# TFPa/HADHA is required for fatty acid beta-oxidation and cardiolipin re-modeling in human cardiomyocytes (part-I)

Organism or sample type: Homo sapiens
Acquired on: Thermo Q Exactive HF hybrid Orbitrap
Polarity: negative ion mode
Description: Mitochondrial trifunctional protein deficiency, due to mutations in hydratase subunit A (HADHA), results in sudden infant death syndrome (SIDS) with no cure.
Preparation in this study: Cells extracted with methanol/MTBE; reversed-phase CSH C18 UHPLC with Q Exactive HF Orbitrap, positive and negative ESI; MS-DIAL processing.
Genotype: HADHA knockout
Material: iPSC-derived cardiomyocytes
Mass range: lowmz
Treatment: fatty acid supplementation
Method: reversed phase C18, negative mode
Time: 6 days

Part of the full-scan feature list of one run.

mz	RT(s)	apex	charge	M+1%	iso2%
139.006	212	2.1e5	-	-	-
508.350	212	1.9e5	-	-	-
899.507	212	1.6e5	1	65	-
159.975	214	8.9e5	-	-	-
787.514	214	5.0e5	1	46	-
156.980	214	4.4e5	-	-	-
607.422	214	3.4e5	1	33	-
583.378	214	2.1e5	-	-	-
593.407	214	1.3e5	-	-	-
370.244	214	1.3e5	-	-	-
108.019	214	1.3e5	-	-	-
212.925	214	2.1e5	-	-	-
211.229	214	2.1e5	-	-	-
443.248	214	1.6e5	-	-	-
505.391	215	3.9e5	1	38	-
801.447	215	1.2e5	-	-	-
212.133	215	7.3e5	-	-	-
212.056	215	2.8e5	-	-	-
825.491	215	2.3e5	-	-	-
742.504	215	1.8e5	-	-	-
875.507	216	6.5e5	1	49	13
843.519	216	5.0e5	1	65	18
851.462	216	2.4e5	1	61	59
861.491	216	2.0e5	-	-	-
198.376	216	1.5e5	-	-	-
638.419	217	2.8e5	-	-	-
134.035	217	2.4e5	-	-	-
878.479	217	1.7e5	-	-	-
957.510	217	1.5e5	-	-	-
171.102	217	1.4e5	-	-	-
101.932	217	6.7e5	-	-	-
102.931	217	1.8e5	-	-	-
115.075	217	1.3e5	-	-	-
119.024	218	2.6e5	-	-	-
212.090	219	4.3e5	-	-	-
459.327	219	6.9e5	1	35	-
139.006	219	3.9e5	-	-	-
192.381	219	1.9e5	-	-	-
115.029	219	1.2e5	-	-	-
313.079	219	9.3e5	1	22	-
851.507	219	9.2e5	1	52	12
239.059	219	8.1e5	-	-	-
869.429	219	7.8e5	1	70	-
344.135	219	5.4e5	-	-	-
136.891	219	4.8e5	-	-	-
729.179	219	3.9e5	1	59	50
192.376	219	3.2e5	-	-	-
837.491	219	3.1e5	1	64	-
223.028	219	2.3e5	-	-	-
507.375	219	2.2e5	1	19	-
166.040	219	2.1e5	-	-	-
854.481	219	2.0e5	-	-	-
493.359	219	2.0e5	-	-	-
302.089	219	1.9e5	-	-	-
149.009	219	1.8e5	-	-	-
135.894	219	1.8e5	-	-	-
167.037	219	1.6e5	-	-	-
192.627	219	1.5e5	-	-	-
933.510	219	1.4e5	-	-	-
827.462	220	2.6e5	1	46	46
462.258	220	1.6e5	2	60	-
212.020	220	7.2e5	-	-	-
120.056	220	4.7e5	-	-	-
459.348	220	2.8e5	1	38	-
160.973	220	2.4e5	-	-	-
122.035	220	2.1e5	-	-	-
925.523	220	1.5e5	-	-	-
855.503	221	2.1e5	-	-	-
805.488	221	1.3e5	-	-	-
146.965	222	1.0e6	-	-	-
116.927	222	9.8e5	-	-	-
121.040	222	2.4e5	-	-	-
243.953	222	1.9e5	-	-	-
212.131	222	7.6e5	-	-	-
1167.701	222	1.9e5	1	67	-
127.000	222	9.1e5	-	-	-
743.488	223	8.0e5	1	40	12
843.519	223	2.6e5	1	60	-
117.045	223	1.3e5	-	-	-
881.520	224	7.2e5	1	57	17
962.326	224	3.4e5	1	67	-
831.505	224	2.2e5	1	44	-
935.308	224	1.7e5	-	-	-
479.374	224	1.6e5	-	-	-
959.353	225	8.2e5	1	56	22
945.337	225	2.3e5	1	78	-
122.035	225	2.2e5	-	-	-
212.100	225	1.3e5	-	-	-
141.052	225	1.2e5	-	-	-
146.965	225	8.3e5	-	-	-
1059.316	225	2.0e5	1	65	-
853.479	225	1.5e5	1	76	-
798.529	225	1.4e5	-	-	-
877.522	226	2.6e5	1	54	-
212.928	226	2.1e5	-	-	-
211.229	226	2.0e5	-	-	-
716.432	227	2.9e5	1	42	-
212.019	227	7.8e5	-	-	-
212.134	227	5.9e5	-	-	-
425.306	227	2.0e5	-	-	-
127.000	228	8.7e5	-	-	-
719.488	228	7.5e5	1	39	14
394.263	228	7.1e5	1	24	-
857.520	228	5.0e5	1	48	14
901.523	228	2.3e5	1	51	-
116.920	228	1.7e5	-	-	-
493.359	228	1.5e5	-	-	-
743.488	228	2.3e5	1	48	-
508.350	228	2.2e5	-	-	-
212.056	229	2.0e5	-	-	-
825.515	229	1.8e5	-	-	-
116.927	229	1.0e6	-	-	-
845.535	229	3.9e5	-	-	-
119.946	229	2.6e5	-	-	-
789.530	229	1.7e5	1	45	-
116.971	229	1.5e5	-	-	-
212.128	230	6.2e5	-	-	-
363.327	230	2.5e5	1	17	-
846.538	231	1.8e5	1	24	-
117.927	231	1.4e5	-	-	-
827.507	232	4.8e5	1	49	-
803.462	232	1.9e5	1	50	38
863.507	232	1.6e5	-	-	-
813.491	232	1.4e5	1	32	-
123.055	232	1.2e5	-	-	-
525.380	232	8.8e5	1	32	-
539.396	232	8.1e5	1	37	-
877.522	232	5.8e5	1	53	9
136.891	232	4.6e5	-	-	-
851.532	232	3.6e5	1	45	-
895.445	232	2.5e5	1	57	-
853.478	232	2.1e5	1	51	49
845.430	232	2.1e5	-	-	-
212.927	232	1.9e5	-	-	-
135.894	232	1.8e5	-	-	-
198.880	232	1.6e5	-	-	-
880.497	232	1.5e5	-	-	-
186.376	232	1.3e5	-	-	-
831.504	232	1.3e5	-	-	-
515.351	232	1.2e5	-	-	-
139.006	233	3.7e5	-	-	-
114.935	233	2.9e5	-	-	-
881.522	233	1.9e5	1	57	-
116.927	234	9.4e5	-	-	-
903.538	234	1.4e5	-	-	-
648.371	234	1.2e5	-	-	-
109.039	235	4.2e5	-	-	-
119.024	235	2.6e5	-	-	-
856.496	235	2.0e5	-	-	-
830.482	235	1.5e5	-	-	-
442.398	235	3.7e5	1	35	-
771.908	235	1.8e5	1	26	-
461.364	235	1.3e5	-	-	-
853.523	236	9.8e5	1	49	15
192.880	236	6.1e5	-	-	-
839.507	236	4.3e5	1	52	-
192.885	236	3.3e5	-	-	-
193.130	236	2.8e5	-	-	-
694.504	236	2.3e5	1	29	-
148.051	236	1.8e5	-	-	-
193.136	236	1.4e5	-	-	-
405.304	236	1.4e5	-	-	-
473.283	236	1.3e5	-	-	-
949.401	236	1.3e5	-	-	-
829.478	236	2.7e5	-	-	-
437.400	236	2.0e5	1	23	-
793.501	236	1.4e5	1	34	-
537.380	237	6.8e5	1	35	-
523.364	237	4.0e5	1	55	-
142.019	237	2.3e5	-	-	-
212.016	237	7.6e5	-	-	-
212.926	237	2.2e5	-	-	-
325.311	238	9.7e5	1	26	-
146.965	238	3.2e5	-	-	-
907.536	238	2.4e5	1	46	-
135.894	238	1.9e5	-	-	-
369.241	238	1.7e5	-	-	-
143.035	238	1.6e5	-	-	-
807.504	238	9.3e5	1	45	-
459.327	238	2.8e5	1	29	-
809.539	238	2.5e5	-	-	-
810.537	238	2.3e5	-	-	-
763.513	238	2.0e5	-	-	-
590.420	239	4.4e5	1	29	-
925.509	239	2.3e5	1	77	-
211.228	239	2.1e5	-	-	-
915.479	239	1.9e5	1	27	-
939.523	239	7.1e5	1	50	18
957.445	239	3.3e5	1	45	-
847.550	239	1.5e5	1	77	-
139.006	240	3.9e5	-	-	-
214.380	240	2.0e5	-	-	-
215.897	240	1.7e5	-	-	-
212.056	240	2.6e5	-	-	-
128.034	240	1.2e5	-	-	-
114.935	241	2.7e5	-	-	-
133.040	241	1.4e5	-	-	-
693.472	241	2.4e5	1	40	-
523.401	241	1.4e5	-	-	-
115.919	242	8.5e5	-	-	-
